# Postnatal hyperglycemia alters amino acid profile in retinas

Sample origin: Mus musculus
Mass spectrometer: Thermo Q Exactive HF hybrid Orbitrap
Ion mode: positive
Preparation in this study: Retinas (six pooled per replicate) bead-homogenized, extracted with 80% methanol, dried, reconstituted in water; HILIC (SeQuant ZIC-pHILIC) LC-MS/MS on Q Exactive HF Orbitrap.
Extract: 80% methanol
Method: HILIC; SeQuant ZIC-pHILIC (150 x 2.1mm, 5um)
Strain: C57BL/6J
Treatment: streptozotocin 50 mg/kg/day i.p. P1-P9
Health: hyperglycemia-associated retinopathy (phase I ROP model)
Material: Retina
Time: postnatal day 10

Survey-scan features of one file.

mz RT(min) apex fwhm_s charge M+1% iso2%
154.130 19.22 3.3e4 20 - - -
257.932 19.24 8.8e4 23 - - -
359.204 19.24 7.3e4 25 - - -
147.145 19.26 3.1e5 17 1 7 -
177.109 19.26 1.5e5 26 - - -
130.113 19.26 8.7e4 15 - - -
130.060 19.26 7.5e4 20 - - -
199.091 19.26 6.0e4 27 - - -
366.215 19.26 4.7e4 23 - - -
230.095 19.26 4.3e4 34 - - -
84.095 19.26 3.7e4 13 - - -
212.151 19.26 3.6e4 24 - - -
233.915 19.26 3.5e4 35 - - -
90.095 19.29 3.0e5 24 - - -
147.144 19.29 2.8e5 7 1 8 -
257.153 19.29 6.0e4 33 - - -
102.092 19.31 1.4e5 21 - - -
128.071 19.33 1.4e5 30 - - -
99.092 19.33 1.2e5 18 - - -
100.076 19.33 9.5e4 26 - - -
354.925 19.33 5.7e4 21 - - -
337.899 19.35 1.1e5 21 - - -
252.163 19.63 2.4e5 21 2 20 -
142.948 19.72 1.8e5 236 - - -
220.925 19.72 3.9e4 202 - - -
175.077 19.79 8.2e4 7 - - -
217.950 19.79 7.0e4 198 - - -
164.930 19.82 1.3e5 274 - - -
175.160 19.82 8.4e4 11 - - -
175.159 19.98 1.8e5 11 - - -
140.021 20.02 3.9e4 496 - - -
70.066 20.02 3.5e4 16 - - -
319.030 20.05 3.9e4 25 - - -
185.172 20.07 7.2e4 11 - - -
254.092 20.11 8.5e4 25 - - -
175.203 20.11 3.6e4 33 - - -
219.083 20.13 2.5e5 24 1 7 -
177.123 20.13 1.4e5 29 - - -
295.077 20.13 3.2e4 25 - - -
175.076 20.16 2.9e5 21 1 8 -
158.092 20.16 1.4e5 28 - - -
259.075 20.16 4.5e4 24 - - -
207.109 20.18 1.4e5 24 - - -
185.081 20.18 1.1e5 7 - - -
229.117 20.18 6.9e4 24 - - -
219.109 20.20 2.7e5 25 1 8 -
349.230 20.20 1.2e5 19 1 16 -
386.207 20.20 1.1e5 23 - - -
276.108 20.20 5.9e4 589 - - -
229.091 20.20 5.6e4 24 - - -
276.074 20.20 5.4e4 25 - - -
70.066 20.20 4.9e4 30 - - -
116.071 20.22 2.8e5 38 1 5 -
184.130 20.22 1.3e5 28 - - -
138.105 20.22 6.3e4 26 - - -
122.085 20.24 3.9e4 25 - - -
130.098 20.27 3.6e5 29 1 4 -
175.161 20.27 3.3e5 13 1 7 -
188.176 20.31 1.5e5 205 - - -
185.173 20.33 9.5e4 13 - - -
175.244 20.33 3.7e4 9 - - -
175.078 20.35 2.7e5 12 - - -
127.098 20.35 1.4e5 27 - - -
123.041 20.74 7.9e4 520 - - -
137.984 20.81 2.6e5 254 1 5 -
180.044 20.81 2.4e5 508 - - -
162.984 20.84 5.2e4 531 - - -
239.932 20.93 5.8e4 215 - - -
142.939 20.95 5.8e4 252 - - -
304.937 21.05 4.9e4 181 - - -
238.898 21.30 3.7e4 225 - - -
179.010 21.50 3.3e4 225 - - -
157.170 21.87 1.2e5 109 - - -
105.103 22.06 3.7e4 242 - - -
136.950 22.34 9.1e4 222 - - -
382.316 22.34 4.0e4 235 - - -
96.958 22.47 1.0e5 254 - - -
157.028 22.50 4.4e4 208 - - -
203.956 22.52 1.6e5 269 - - -
197.017 22.61 3.7e4 230 - - -
162.929 22.68 1.9e5 233 - - -
119.040 22.80 9.9e4 201 - - -
143.040 22.93 1.9e5 212 - - -
202.921 23.30 3.6e5 225 - - -
164.921 23.37 7.2e4 237 - - -
186.912 23.37 5.0e4 276 - - -
226.904 23.40 3.7e4 78 - - -
204.913 23.42 4.5e4 112 - - -
181.939 23.58 3.4e4 25 - - -
268.893 23.86 1.8e5 154 - - -
308.886 23.90 8.1e4 76 - - -
374.858 23.97 5.9e4 67 - - -
414.850 23.97 3.3e4 58 - - -
128.980 24.00 4.9e4 17 - - -
250.051 24.04 4.7e4 97 - - -
128.927 24.26 1.3e5 4 - - -
128.927 24.28 1.6e5 10 - - -
128.979 24.38 2.6e5 7 - - -
705.839 24.38 1.1e5 41 - - -
256.058 24.45 9.5e4 34 - - -
